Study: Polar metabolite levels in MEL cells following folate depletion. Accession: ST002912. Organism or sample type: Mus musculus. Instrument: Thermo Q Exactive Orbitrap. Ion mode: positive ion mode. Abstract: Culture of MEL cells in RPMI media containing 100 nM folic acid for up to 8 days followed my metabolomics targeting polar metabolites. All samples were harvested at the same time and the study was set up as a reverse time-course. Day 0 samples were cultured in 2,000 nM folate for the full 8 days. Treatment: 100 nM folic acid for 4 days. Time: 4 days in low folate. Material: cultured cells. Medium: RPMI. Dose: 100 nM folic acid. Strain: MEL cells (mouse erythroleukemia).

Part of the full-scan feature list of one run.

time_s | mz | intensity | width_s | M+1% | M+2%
310 | 216.196 | 5.9e4 | 20 | - | -
311 | 330.060 | 1.1e5 | 62 | - | -
312 | 310.310 | 8.1e4 | 22 | - | -
312 | 199.049 | 6.4e4 | 20 | - | -
312 | 100.076 | 6.0e4 | 6 | - | -
313 | 155.056 | 1.5e5 | 31 | - | -
313 | 256.227 | 5.8e4 | 22 | - | -
313 | 173.128 | 5.6e4 | 28 | - | -
315 | 383.399 | 7.5e5 | 113 | 27 | 4
315 | 229.101 | 9.0e4 | 20 | - | -
315 | 247.166 | 8.7e4 | 127 | - | -
315 | 334.222 | 6.7e4 | 25 | - | -
316 | 143.154 | 4.0e5 | 256 | - | -
316 | 455.188 | 2.4e5 | 13 | 21 | -
316 | 120.102 | 1.7e5 | 13 | - | -
316 | 127.123 | 1.1e5 | 22 | - | -
316 | 139.018 | 6.2e4 | 23 | - | -
316 | 172.097 | 6.1e4 | 10 | - | -
316 | 171.185 | 6.0e4 | 13 | - | -
316 | 198.149 | 5.4e4 | 13 | - | -
319 | 187.120 | 1.9e5 | 16 | - | -
319 | 182.104 | 1.6e5 | 16 | - | -
319 | 154.134 | 5.6e4 | 7 | - | -
321 | 364.136 | 1.2e5 | 31 | - | -
321 | 113.054 | 1.1e5 | 20 | - | -
321 | 254.175 | 1.0e5 | 3 | - | -
321 | 184.133 | 8.2e4 | 35 | - | -
321 | 163.133 | 8.2e4 | 35 | - | -
321 | 250.079 | 7.8e4 | 8 | - | -
321 | 200.128 | 7.1e4 | 52 | - | -
321 | 143.040 | 6.4e4 | 22 | - | -
321 | 169.097 | 5.5e4 | 9 | - | -
321 | 159.028 | 5.4e4 | 13 | - | -
322 | 789.617 | 5.8e4 | 6 | - | -
323 | 173.092 | 2.5e5 | 20 | - | -
323 | 188.092 | 1.2e5 | 49 | - | -
323 | 183.168 | 1.1e5 | 107 | - | -
323 | 234.144 | 9.2e4 | 44 | - | -
323 | 145.097 | 6.5e4 | 10 | - | -
323 | 766.536 | 6.0e4 | 10 | - | -
323 | 114.055 | 5.8e4 | 33 | - | -
325 | 203.103 | 7.7e4 | 29 | - | -
325 | 190.126 | 6.0e4 | 22 | - | -
326 | 171.149 | 4.6e5 | 435 | - | -
326 | 290.134 | 9.1e4 | 52 | - | -
326 | 111.055 | 8.6e4 | 19 | - | -
326 | 250.051 | 8.4e4 | 20 | - | -
326 | 126.066 | 7.8e4 | 12 | - | -
326 | 129.139 | 7.6e4 | 19 | - | -
326 | 164.044 | 6.5e4 | 15 | - | -
326 | 280.174 | 5.4e4 | 6 | - | -
328 | 228.123 | 1.0e5 | 52 | - | -
328 | 140.082 | 9.5e4 | 12 | - | -
328 | 273.157 | 9.3e4 | 10 | - | -
328 | 268.140 | 9.1e4 | 12 | - | -
329 | 132.107 | 1.9e5 | 6 | - | -
329 | 241.059 | 1.0e5 | 230 | - | -
329 | 211.200 | 9.3e4 | 68 | - | -
329 | 261.121 | 8.9e4 | 15 | - | -
329 | 216.058 | 8.7e4 | 20 | - | -
329 | 156.077 | 7.9e4 | 39 | - | -
329 | 421.335 | 7.9e4 | 22 | - | -
329 | 747.572 | 6.6e4 | 13 | - | -
331 | 276.195 | 5.7e5 | 253 | - | -
331 | 190.107 | 5.2e5 | 98 | - | -
331 | 194.085 | 3.8e5 | 56 | - | -
331 | 132.096 | 2.1e5 | 13 | - | -
331 | 183.149 | 1.8e5 | 148 | - | -
331 | 141.123 | 1.3e5 | 17 | - | -
331 | 258.108 | 9.8e4 | 15 | - | -
331 | 211.169 | 8.8e4 | 35 | - | -
331 | 123.040 | 8.8e4 | 33 | - | -
331 | 344.227 | 8.5e4 | 13 | - | -
331 | 346.258 | 7.6e4 | 4 | - | -
331 | 129.066 | 7.4e4 | 22 | - | -
331 | 132.142 | 7.3e4 | 14 | - | -
331 | 283.190 | 7.1e4 | 13 | - | -
331 | 91.743 | 7.0e4 | 10 | - | -
331 | 311.269 | 6.7e4 | 58 | - | -
331 | 308.185 | 6.4e4 | 10 | - | -
331 | 255.145 | 6.4e4 | 6 | - | -
331 | 418.047 | 6.2e4 | 4 | - | -
331 | 692.558 | 5.6e4 | 12 | - | -
331 | 298.346 | 5.6e4 | 22 | - | -
332 | 176.066 | 2.6e5 | 19 | - | -
332 | 252.102 | 1.5e5 | 16 | - | -
332 | 745.593 | 8.0e4 | 17 | - | -
332 | 730.537 | 7.7e4 | 23 | - | -
332 | 789.616 | 7.3e4 | 13 | - | -
332 | 193.095 | 5.8e4 | 6 | - | -
334 | 138.122 | 1.4e5 | 20 | - | -
334 | 251.981 | 1.3e5 | 16 | - | -
334 | 354.337 | 7.6e4 | 6 | - | -
334 | 316.044 | 6.3e4 | 6 | - | -
334 | 288.112 | 6.1e4 | 14 | - | -
334 | 340.259 | 5.6e4 | 4 | - | -
334 | 472.112 | 5.5e4 | 9 | - | -
334 | 678.505 | 5.3e4 | 7 | - | -
335 | 243.170 | 3.8e5 | 22 | - | -
335 | 87.100 | 3.3e5 | 22 | - | -
335 | 209.092 | 2.8e5 | 22 | - | -
335 | 221.092 | 2.3e5 | 17 | - | -
335 | 370.233 | 2.2e5 | 18 | 20 | -
335 | 358.233 | 1.6e5 | 29 | 6 | -
335 | 469.436 | 1.5e5 | 17 | - | -
335 | 134.106 | 1.4e5 | 16 | - | -
335 | 770.603 | 7.5e4 | 42 | - | -
335 | 308.091 | 7.4e4 | 160 | - | -
335 | 91.107 | 6.9e4 | 9 | - | -
335 | 241.093 | 6.8e4 | 14 | - | -
335 | 173.129 | 6.6e4 | 12 | - | -
335 | 134.109 | 6.5e4 | 10 | - | -
335 | 183.083 | 6.3e4 | 9 | - | -
335 | 377.203 | 6.2e4 | 4 | - | -
335 | 343.295 | 6.0e4 | 7 | - | -
335 | 140.082 | 5.9e4 | 7 | - | -
335 | 294.154 | 5.9e4 | 9 | - | -
335 | 290.123 | 5.8e4 | 17 | - | -
335 | 169.170 | 5.8e4 | 7 | - | -
336 | 576.410 | 1.2e5 | 232 | - | -
336 | 133.099 | 1.1e5 | 19 | - | -
336 | 748.611 | 7.9e4 | 38 | - | -
336 | 216.196 | 6.2e4 | 13 | - | -
336 | 132.110 | 5.6e4 | 6 | - | -
336 | 359.204 | 5.3e4 | 4 | - | -
336 | 370.222 | 5.3e4 | 6 | - | -
338 | 281.085 | 1.4e5 | 13 | - | -
338 | 162.068 | 8.5e4 | 12 | - | -
338 | 570.457 | 7.4e4 | 33 | - | -
338 | 332.145 | 6.7e4 | 19 | - | -
338 | 768.588 | 6.5e4 | 48 | - | -
338 | 147.168 | 6.4e4 | 17 | - | -
338 | 314.196 | 6.2e4 | 4 | - | -
338 | 73.076 | 5.7e4 | 6 | - | -
338 | 266.091 | 5.7e4 | 13 | - | -
338 | 246.170 | 5.5e4 | 10 | - | -
341 | 128.045 | 9.5e4 | 20 | - | -
341 | 199.049 | 7.0e4 | 6 | - | -
342 | 339.264 | 3.0e5 | 332 | 24 | -
342 | 260.107 | 1.8e5 | 13 | - | -
342 | 257.153 | 1.1e5 | 14 | - | -
342 | 227.102 | 8.0e4 | 131 | - | -
342 | 170.118 | 7.4e4 | 56 | - | -
342 | 143.040 | 6.9e4 | 6 | - | -
342 | 206.066 | 6.6e4 | 17 | - | -
342 | 102.091 | 5.8e4 | 12 | - | -
342 | 772.583 | 5.8e4 | 6 | - | -
342 | 114.055 | 5.6e4 | 7 | - | -
344 | 216.098 | 3.1e5 | 17 | - | -
344 | 162.069 | 2.4e5 | 12 | - | -
344 | 238.180 | 7.4e4 | 19 | - | -
344 | 143.082 | 6.3e4 | 19 | - | -
344 | 274.201 | 5.5e4 | 10 | - | -
344 | 268.104 | 5.4e4 | 4 | - | -
344 | 193.134 | 5.4e4 | 9 | - | -
345 | 148.097 | 6.1e4 | 7 | - | -
345 | 111.055 | 5.6e4 | 9 | - | -
346 | 116.071 | 7.3e5 | 10 | - | -
346 | 162.084 | 2.3e5 | 6 | - | -
346 | 88.051 | 1.1e5 | 16 | - | -
346 | 169.134 | 5.9e4 | 7 | - | -
348 | 205.126 | 2.2e5 | 20 | - | -
348 | 171.186 | 5.6e4 | 22 | - | -
349 | 252.108 | 1.9e5 | 19 | - | -
349 | 257.152 | 7.2e4 | 14 | - | -
349 | 86.060 | 6.2e4 | 9 | - | -
351 | 210.196 | 6.2e5 | 145 | - | -
351 | 344.163 | 1.9e5 | 26 | - | -
351 | 647.458 | 1.6e5 | 227 | - | -
351 | 184.133 | 6.6e4 | 24 | - | -
351 | 422.384 | 5.6e4 | 9 | - | -
351 | 228.142 | 5.6e4 | 9 | - | -
352 | 234.097 | 7.8e5 | 19 | 8 | -
352 | 297.165 | 3.2e5 | 16 | - | -
352 | 186.149 | 1.4e5 | 259 | - | -
352 | 138.055 | 9.2e4 | 20 | - | -
352 | 316.211 | 8.5e4 | 5 | - | -
352 | 296.258 | 7.8e4 | 4 | - | -
352 | 275.233 | 6.7e4 | 16 | - | -
352 | 173.128 | 6.7e4 | 7 | - | -
352 | 288.180 | 6.6e4 | 4 | - | -
352 | 252.053 | 6.4e4 | 7 | - | -
352 | 284.331 | 6.3e4 | 4 | - | -
352 | 266.091 | 6.2e4 | 7 | - | -
354 | 167.154 | 4.3e5 | 250 | - | -
355 | 132.096 | 1.8e5 | 9 | - | -
355 | 300.120 | 1.8e5 | 17 | - | -
355 | 274.089 | 1.6e5 | 15 | - | -
355 | 160.181 | 9.7e4 | 16 | - | -
355 | 360.977 | 8.0e4 | 43 | - | -
355 | 274.201 | 7.8e4 | 7 | - | -
355 | 785.587 | 6.4e4 | 10 | - | -
355 | 238.105 | 6.1e4 | 9 | - | -
355 | 300.217 | 5.8e4 | 7 | - | -
355 | 280.162 | 5.5e4 | 7 | - | -
357 | 164.080 | 4.7e5 | 24 | - | -
357 | 273.119 | 2.6e5 | 11 | - | -
357 | 115.061 | 1.3e5 | 19 | - | -
357 | 131.162 | 1.3e5 | 34 | - | -
357 | 128.058 | 1.2e5 | 19 | - | -
